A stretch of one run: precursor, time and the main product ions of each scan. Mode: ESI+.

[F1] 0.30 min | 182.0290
165.0911 8
160.0137 10
159.9692 8
159.0132 100
158.0169 7
156.9977 8
144.9975 14
141.9587 9
137.0960 6
131.9742 16
130.9819 16
125.0596 10
123.0804 7
123.0441 7
116.9662 13
113.9637 41
99.0441 5
97.0649 5
95.0855 4
95.0492 7
93.0699 5
72.9373 5

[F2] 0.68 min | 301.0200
222.0621 15
221.0590 100
214.0868 6
204.0323 9
187.0936 3
186.0901 30
185.0825 13

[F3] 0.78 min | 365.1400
365.1366 100
320.1122 5
256.7289 5
245.2596 4
228.1023 26
203.2033 5
179.8811 6
155.1523 5
87.9018 4
67.9273 4

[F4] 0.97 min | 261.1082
261.1068 100
242.8335 8
237.9087 12
232.0739 9
151.0750 15
123.0804 18
99.0442 10
84.9597 15
57.0702 7

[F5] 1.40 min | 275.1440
275.1460 100
250.9389 5
232.9275 15
214.9170 3
154.0915 3
84.9599 4
71.9560 3

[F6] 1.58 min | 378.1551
378.1540 9
306.1327 3
302.1381 12
288.1224 13
260.0914 5
229.1052 20
228.1020 100
189.1131 8
188.1069 21

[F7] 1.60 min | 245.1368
245.1360 100
240.9098 8
209.1173 8
189.1124 12
186.1126 8
183.1012 9
169.0857 6
139.0388 6
125.0963 21
101.0595 8
97.1015 6
65.9538 6

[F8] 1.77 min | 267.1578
267.1565 100
249.1481 22
231.1374 6
209.1172 19
191.1065 6
167.1052 6
147.1174 5
145.1009 6
139.0756 5
135.0806 6
133.0861 9
127.0751 5
123.0803 8
119.0857 5
115.0755 6
109.0649 8
107.0856 7
101.0593 6
99.0441 26
89.0596 9
59.0496 26
57.0340 6

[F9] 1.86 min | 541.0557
272.0342 7
271.0315 65
157.0149 6
156.0114 100
116.0277 4
108.0443 16
92.0494 6

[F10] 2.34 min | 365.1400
365.1359 100
334.1270 8
320.1136 6
302.1003 4
270.0441 2
260.0912 7
243.0999 2
232.1337 2
189.0542 3
175.0393 17
154.1422 2
131.0486 2
98.0601 10
57.0702 1

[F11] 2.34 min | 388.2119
385.7556 19
374.3002 21
360.8947 17
356.1088 62
284.7672 18
282.0723 25
175.9131 15
163.0752 89
142.0802 15
140.0681 100
134.9232 15
105.0333 21
79.0825 15
74.0967 36

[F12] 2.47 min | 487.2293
442.1682 27
424.1613 13
411.1502 6
410.1434 31
396.1277 22
382.1121 6
364.1027 15
242.1027 25
237.0761 23
223.0600 24
215.1102 10
214.1075 100
198.1128 5
191.0340 6
180.1016 5
174.0763 14
163.0390 5
155.0899 5
154.0863 83
126.0913 28
114.0548 12
90.9768 7

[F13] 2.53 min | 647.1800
366.3252 3
338.1082 18
337.1039 100
336.0635 4
335.0619 3
334.0657 13
333.0623 75
192.9190 4

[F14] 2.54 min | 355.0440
355.0458 100
162.9866 7
156.0765 11
134.0856 8
90.9762 9
51.0530 5

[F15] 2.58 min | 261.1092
261.1093 100
238.7611 4
223.1196 5
209.1161 4
151.0750 8
123.0806 5
109.0649 4
101.0598 8
90.9767 30
84.9598 7
80.9482 5
71.0498 5
67.9084 4
62.9823 5

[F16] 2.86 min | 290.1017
290.1021 17
272.0923 7
223.2527 4
220.9348 20
202.1080 4
184.0837 4
129.8785 4
104.0722 4
95.0855 5
90.9766 100
87.0439 5
83.0494 5
81.0700 5

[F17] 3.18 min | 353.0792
273.0995 20
238.2367 19
230.1402 95
158.9646 33
119.0096 20
90.9768 38
86.9670 17
80.9482 100
65.0735 19
59.0699 13

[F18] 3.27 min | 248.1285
248.1282 97
218.1181 4
125.0902 10
124.0870 100
87.0441 4

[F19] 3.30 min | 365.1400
365.1363 100
324.1095 6
323.1089 28
322.1055 3
298.1085 5
243.0994 2
91.9281 2
90.9768 3
82.9453 1
80.9477 1
69.9870 1

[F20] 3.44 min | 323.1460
323.1469 100
115.0754 5
101.0341 4
87.0442 3
80.9070 3
59.0498 4

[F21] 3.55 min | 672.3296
315.1414 7
314.1382 39
287.1104 6
286.1072 42
269.1000 15
268.0968 100

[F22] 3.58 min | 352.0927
352.0967 100
342.1186 9
342.0723 1
335.1086 2
334.1050 8
333.1132 14
328.1017 2
319.0969 3
268.0959 2
230.1405 8
193.1392 2
102.0916 2
90.9767 13
81.0704 1
80.9481 14
70.9760 1

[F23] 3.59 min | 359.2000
314.1380 8
287.1104 8
286.1071 42
269.0999 22
268.0967 100
163.0756 46
105.0336 15

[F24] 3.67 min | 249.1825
249.1828 100
236.9309 4
227.8366 5
225.9546 4
135.0808 5
125.0900 8
124.0870 9
116.9012 4
95.0856 4
87.0443 7
81.0701 8
68.0654 4
62.0188 4

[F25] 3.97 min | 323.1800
323.1832 100
149.0232 13
128.9540 12
113.0598 7
101.0600 8
87.0442 6
85.0640 7
84.9603 5
76.8912 6
51.9603 5

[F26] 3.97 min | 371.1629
371.1628 100
270.0845 7
146.8643 6
140.0683 13
124.0870 50
90.9768 40
80.9481 8

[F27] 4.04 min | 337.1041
337.1037 100
336.1203 18

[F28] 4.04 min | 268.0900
186.1125 15
172.0968 11
155.0468 8
101.0597 10
98.9842 100
87.0441 10

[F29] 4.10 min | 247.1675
216.1024 9
186.1123 6
172.0970 8
125.0904 5
124.0870 100
101.0597 12
87.0442 23

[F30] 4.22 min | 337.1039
337.1037 100
80.9480 1

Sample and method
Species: Homo sapiens
MS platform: Q Exactive
Run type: standard
Method: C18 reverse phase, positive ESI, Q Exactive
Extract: ethanol-water (9:1)
Repository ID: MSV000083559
